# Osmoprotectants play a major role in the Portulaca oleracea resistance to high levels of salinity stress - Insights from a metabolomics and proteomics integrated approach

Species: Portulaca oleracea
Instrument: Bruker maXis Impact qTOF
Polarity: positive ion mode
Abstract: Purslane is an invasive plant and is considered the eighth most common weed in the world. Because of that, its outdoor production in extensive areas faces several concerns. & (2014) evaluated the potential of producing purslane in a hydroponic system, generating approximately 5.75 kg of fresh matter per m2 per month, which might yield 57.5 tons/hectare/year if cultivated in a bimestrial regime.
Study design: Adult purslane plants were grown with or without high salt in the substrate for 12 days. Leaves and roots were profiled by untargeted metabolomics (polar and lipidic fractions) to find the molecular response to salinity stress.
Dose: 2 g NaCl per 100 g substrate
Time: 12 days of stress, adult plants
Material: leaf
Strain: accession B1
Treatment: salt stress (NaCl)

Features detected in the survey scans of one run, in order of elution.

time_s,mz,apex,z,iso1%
736,109.5,1.6e3,-,-
738,225.1,1.6e3,-,-
739,218.0,1.7e3,-,-
743,186.0,2.6e3,-,-
743,103.1,2.1e3,-,-
746,119.1,1.6e3,-,-
748,149.0,2.5e3,-,-
749,218.0,1.4e3,-,-
749,105.0,2.4e3,-,-
750,159.0,1.2e3,-,-
751,100.5,1.7e3,-,-
752,103.1,1.4e3,-,-
752,218.0,1.3e3,-,-
752,225.1,1.7e3,-,-
753,343.3,2.8e3,-,-
753,240.2,2.2e3,-,-
755,250.2,3.0e3,-,-
756,211.2,3.0e3,-,-
756,119.1,1.8e3,-,-
758,103.1,1.7e3,-,-
760,132.0,1.5e3,-,-
761,105.0,1.4e3,-,-
762,89.0,1.9e3,-,-
762,218.0,1.4e3,-,-
763,225.1,1.8e3,-,-
764,132.0,1.6e3,-,-
764,119.1,1.5e3,-,-
765,194.1,2.5e3,-,-
766,114.0,2.3e3,-,-
766,105.0,2.0e3,-,-
770,102.1,1.4e3,-,-
774,254.2,2.5e3,-,-
775,119.1,1.4e3,-,-
777,102.1,1.8e3,-,-
778,256.3,3.1e3,-,-
778,225.1,1.4e3,-,-
779,132.0,1.5e3,-,-
779,159.0,1.3e3,-,-
783,102.1,1.6e3,-,-
784,116.0,1.8e3,-,-
784,149.0,1.2e3,-,-
785,119.1,1.3e3,-,-
786,111.0,1.6e3,-,-
787,96.5,2.6e3,-,-
788,107.0,1.7e3,-,-
790,105.0,1.9e3,-,-
792,226.2,1.7e3,-,-
793,105.0,1.5e3,-,-
794,194.1,2.5e3,-,-
794,107.0,1.5e3,-,-
794,436.1,1.5e3,-,-
794,482.1,1.4e3,-,-
794,345.1,2.9e3,-,-
794,394.1,1.9e3,-,-
795,323.1,2.0e3,-,-
796,111.0,1.4e3,-,-
797,225.1,1.9e3,-,-
798,100.1,1.8e3,-,-
798,102.1,1.6e3,-,-
798,287.1,1.5e3,-,-
798,149.0,1.8e3,-,-
798,162.0,1.2e3,-,-
801,105.0,2.1e3,-,-
802,96.5,2.1e3,-,-
804,203.0,1.4e3,-,-
804,259.9,1.3e3,-,-
806,243.9,1.3e3,-,-
806,144.0,1.3e3,-,-
807,225.1,1.6e3,-,-
807,233.9,1.5e3,-,-
807,371.3,2.0e3,-,-
808,694.4,1.8e3,-,-
808,158.2,1.4e3,-,-
808,179.1,1.7e3,-,-
809,353.3,2.1e3,-,-
810,162.0,1.5e3,-,-
811,132.0,1.2e3,-,-
811,243.9,1.9e3,-,-
814,304.3,2.3e3,-,-
815,225.1,1.7e3,-,-
815,132.0,1.6e3,-,-
816,394.1,2.7e3,-,-
816,264.0,1.8e3,-,-
816,538.0,1.7e3,-,-
817,323.1,2.8e3,-,-
820,149.0,1.7e3,-,-
821,256.3,1.8e3,-,-
821,158.2,1.8e3,-,-
821,86.5,1.4e3,-,-
826,117.0,1.0e3,-,-
827,105.0,1.7e3,-,-
827,259.9,1.2e3,-,-
829,86.5,1.3e3,-,-
831,194.1,2.8e3,-,-
832,209.2,1.7e3,-,-
832,109.0,1.5e3,-,-
834,86.5,1.4e3,-,-
834,96.5,1.4e3,-,-
835,105.0,1.7e3,-,-
835,117.0,1.3e3,-,-
836,453.2,2.2e3,-,-
838,225.1,1.5e3,-,-
838,134.0,1.2e3,-,-
839,114.0,1.6e3,-,-
839,452.2,1.7e3,-,-
839,259.9,1.4e3,-,-
839,86.5,1.4e3,-,-
840,149.0,1.4e3,-,-
840,195.1,2.1e3,-,-
841,141.1,1.2e3,-,-
841,99.0,1.5e3,-,-
841,185.0,1.5e3,-,-
842,117.0,1.4e3,-,-
842,162.0,1.8e3,-,-
842,112.0,1.4e3,-,-
843,134.0,1.3e3,-,-
845,245.9,1.6e3,-,-
845,225.1,1.2e3,-,-
845,86.5,1.7e3,-,-
846,158.2,1.5e3,-,-
846,215.9,1.3e3,-,-
846,263.9,2.3e3,-,-
847,256.9,2.2e3,-,-
847,233.9,2.5e3,-,-
847,284.9,1.7e3,-,-
847,100.0,1.6e3,-,-
849,532.3,1.3e3,-,-
850,113.1,1.6e3,-,-
850,463.1,2.5e3,-,-
850,539.0,1.7e3,-,-
851,742.2,2.3e3,-,-
851,497.3,2.1e3,-,-
851,699.2,1.3e3,-,-
851,378.1,1.2e3,-,-
851,340.2,2.1e3,-,-
851,801.1,1.4e3,-,-
852,721.2,2.0e3,-,-
852,361.1,2.5e3,-,-
852,540.0,2.1e3,-,-
852,667.3,2.0e3,-,-
852,326.0,1.8e3,-,-
852,607.1,1.5e3,-,-
852,481.1,2.4e3,-,-
852,436.1,2.1e3,-,-
852,458.1,1.5e3,-,-
853,438.1,2.8e3,-,-
853,376.1,2.6e3,-,-
853,480.1,1.8e3,-,-
853,349.0,1.6e3,-,-
853,657.2,1.5e3,-,-
853,561.0,1.3e3,-,-
854,367.1,1.2e3,-,-
854,433.1,1.1e3,-,-
854,331.0,1.9e3,-,-
855,141.1,1.2e3,-,-
856,399.4,1.6e3,-,-
857,225.1,1.6e3,-,-
857,122.0,1.3e3,-,-
859,86.5,1.3e3,-,-
860,149.0,1.9e3,-,-
860,200.2,2.4e3,-,-
860,201.0,1.6e3,-,-
860,90.0,1.4e3,-,-
861,280.3,1.9e3,-,-
861,258.9,1.3e3,-,-
861,134.0,1.9e3,-,-
861,149.0,1.7e3,-,-
861,79.0,1.5e3,-,-
861,146.0,1.4e3,-,-
861,338.3,1.2e3,-,-
861,263.2,1.4e3,-,-
862,149.0,2.3e3,-,-
862,100.0,1.3e3,-,-
863,86.5,1.4e3,-,-
864,185.0,1.8e3,-,-
864,139.0,1.4e3,-,-
866,453.2,2.1e3,-,-
866,117.0,2.0e3,-,-
866,556.4,1.6e3,-,-
866,134.0,1.6e3,-,-
867,262.9,1.4e3,-,-
867,225.1,1.5e3,-,-
867,235.9,1.5e3,-,-
868,369.4,1.6e3,-,-
868,110.5,1.5e3,-,-
869,101.1,1.6e3,-,-
870,256.9,3.0e3,-,-
870,443.2,2.7e3,-,-
870,141.1,2.1e3,-,-
870,279.2,1.4e3,-,-
871,149.0,1.7e3,-,-
871,183.0,1.4e3,-,-
872,327.1,2.6e3,-,-
873,133.9,1.3e3,-,-
873,286.9,1.7e3,-,-
873,79.0,1.5e3,-,-
873,101.1,1.2e3,-,-
873,124.1,2.1e3,-,-
873,149.0,1.6e3,-,-
873,146.0,1.5e3,-,-
874,110.5,1.5e3,-,-
874,117.5,1.6e3,-,-
875,245.9,2.6e3,-,-
875,273.1,1.4e3,-,-
876,144.0,2.9e3,-,-
876,109.0,2.0e3,-,-
876,97.5,2.0e3,-,-
877,98.5,1.7e3,-,-
877,279.2,1.4e3,-,-
877,296.3,2.4e3,-,-
877,134.0,1.6e3,-,-
878,162.0,2.7e3,-,-
878,101.1,1.9e3,-,-
878,112.0,1.8e3,-,-
879,215.9,1.6e3,-,-
879,100.0,1.7e3,-,-
879,134.0,1.2e3,-,-
880,98.5,1.1e3,-,-
881,99.0,1.8e3,-,-
882,110.5,1.2e3,-,-
882,134.0,1.8e3,-,-
882,284.3,2.3e3,-,-
883,141.1,1.5e3,-,-
883,139.0,1.4e3,-,-
883,134.0,1.3e3,-,-
884,235.2,2.0e3,-,-
884,286.9,1.5e3,-,-
884,457.3,2.1e3,-,-
884,185.0,1.5e3,-,-
884,100.0,1.3e3,-,-
885,201.0,2.5e3,-,-
885,479.2,1.8e3,-,-
886,262.9,1.5e3,-,-
886,97.5,1.4e3,-,-
886,316.3,2.5e3,-,-
887,110.5,1.9e3,-,-
887,134.0,1.6e3,-,-
887,233.9,2.9e3,-,-
887,183.0,1.9e3,-,-
888,141.1,1.5e3,-,-
888,394.1,1.2e3,-,-
889,87.0,1.5e3,-,-
889,281.2,1.8e3,-,-
889,226.2,1.5e3,-,-
890,395.2,2.3e3,-,-
890,124.1,2.7e3,-,-
890,185.0,1.7e3,-,-
891,312.4,1.9e3,-,-
892,365.1,2.9e3,-,-
892,139.0,1.1e3,-,-
893,313.2,2.5e3,-,-
893,100.1,1.8e3,-,-
893,291.3,1.5e3,-,-
893,357.3,2.4e3,-,-
894,284.3,2.6e3,-,-
894,399.3,1.6e3,-,-
896,477.8,1.2e3,-,-
896,185.0,1.2e3,-,-
897,238.0,1.1e3,-,-
898,321.3,1.6e3,-,-
898,99.0,1.9e3,-,-
898,340.3,1.1e3,-,-
899,282.3,2.5e3,-,-
899,222.0,1.7e3,-,-
900,378.2,1.6e3,-,-
900,281.2,1.3e3,-,-
900,85.1,2.4e3,-,-
900,522.1,2.1e3,-,-
900,360.1,1.6e3,-,-
900,141.2,2.0e3,-,-
900,308.2,1.3e3,-,-
901,263.2,1.6e3,-,-
901,284.3,2.3e3,-,-
901,100.1,1.5e3,-,-
902,280.2,2.3e3,-,-
902,494.6,1.3e3,-,-
903,130.2,1.5e3,-,-
903,477.8,1.2e3,-,-
904,223.1,2.6e3,-,-
904,446.2,3.0e3,-,-
904,222.0,1.5e3,-,-
904,316.6,1.3e3,-,-
905,447.2,1.5e3,-,-
905,446.7,1.5e3,-,-
905,481.0,1.4e3,-,-
905,276.1,2.6e3,-,-
905,318.1,2.1e3,-,-
905,294.1,1.9e3,-,-
905,420.1,1.9e3,-,-
905,494.6,1.3e3,-,-
906,151.0,1.3e3,-,-
906,162.0,1.9e3,-,-
906,672.5,1.7e3,-,-
906,523.6,1.3e3,-,-
908,368.4,2.1e3,-,-
909,310.3,1.7e3,-,-
909,273.2,2.7e3,-,-
910,245.9,1.6e3,-,-
910,217.1,1.3e3,-,-
912,477.8,1.4e3,-,-
912,551.6,1.7e3,-,-
913,283.3,2.5e3,-,-
913,162.0,1.6e3,-,-
913,265.3,2.6e3,-,-
914,766.5,2.5e3,-,-
915,323.1,2.1e3,-,-
915,771.5,1.6e3,-,-
915,226.2,2.1e3,-,-
915,238.1,1.4e3,-,-
916,353.3,1.4e3,-,-
917,384.3,1.7e3,-,-
917,743.4,1.4e3,-,-
917,284.3,2.9e3,-,-
917,369.1,1.3e3,-,-
918,494.6,1.9e3,-,-
918,477.8,1.5e3,-,-
918,195.1,1.3e3,-,-
918,393.3,2.1e3,-,-
918,371.2,1.8e3,-,-
919,141.1,2.2e3,-,-
919,349.3,2.1e3,-,-
919,699.4,2.0e3,-,-
919,617.4,1.1e3,-,-
919,296.2,1.7e3,-,-
919,655.4,2.8e3,-,-
920,317.3,2.7e3,-,-
920,340.3,2.6e3,-,-
920,550.9,2.0e3,-,-
920,730.5,1.8e3,-,-
920,257.2,2.8e3,-,-
920,556.4,1.7e3,-,-
920,393.3,2.5e3,-,-
920,331.1,1.9e3,-,-
920,415.3,1.6e3,-,-
921,305.3,2.9e3,-,-
921,293.2,1.8e3,-,-
921,144.0,1.6e3,-,-
921,611.4,2.9e3,-,-
921,205.1,2.8e3,-,-
921,361.3,2.7e3,-,-
921,219.1,2.5e3,-,-
921,552.4,2.3e3,-,-
922,429.3,2.2e3,-,-
922,529.4,1.6e3,-,-
922,573.4,1.4e3,-,-
922,567.3,2.3e3,-,-
923,485.3,2.2e3,-,-
923,441.3,3.1e3,-,-
923,523.5,2.3e3,-,-
923,353.3,1.7e3,-,-
924,341.3,2.3e3,-,-
924,435.3,1.8e3,-,-
924,473.3,1.6e3,-,-
924,414.3,2.9e3,-,-
924,271.2,2.0e3,-,-
924,391.2,1.8e3,-,-
924,512.4,1.5e3,-,-
924,297.2,1.5e3,-,-
924,284.3,2.1e3,-,-
924,238.1,1.3e3,-,-
925,370.3,2.3e3,-,-
925,228.2,2.2e3,-,-
925,385.3,1.9e3,-,-
925,479.3,1.8e3,-,-
925,228.2,2.7e3,-,-
925,226.2,2.0e3,-,-
926,385.3,1.9e3,-,-
926,637.9,1.6e3,-,-
926,551.6,2.2e3,-,-
926,523.6,2.0e3,-,-
926,150.1,1.6e3,-,-
928,237.2,1.4e3,-,-
928,325.2,1.4e3,-,-
929,107.0,1.3e3,-,-
929,100.1,2.5e3,-,-
929,349.2,1.3e3,-,-
930,100.5,1.7e3,-,-
930,508.3,1.3e3,-,-
930,393.3,2.0e3,-,-
931,585.4,1.4e3,-,-
931,238.1,1.5e3,-,-
931,477.8,1.4e3,-,-
932,523.6,2.1e3,-,-
933,494.6,1.4e3,-,-
933,399.3,1.6e3,-,-
934,242.2,2.1e3,-,-
934,243.2,1.9e3,-,-
935,570.5,2.7e3,-,-
936,256.3,2.4e3,-,-
936,307.2,1.9e3,-,-
936,81.0,1.3e3,-,-
936,604.4,1.2e3,-,-
937,635.5,3.0e3,-,-
938,788.5,2.0e3,-,-
938,345.1,2.7e3,-,-
938,150.1,1.6e3,-,-
938,239.1,1.6e3,-,-
938,477.3,1.4e3,-,-
938,162.0,1.2e3,-,-
939,385.3,2.7e3,-,-
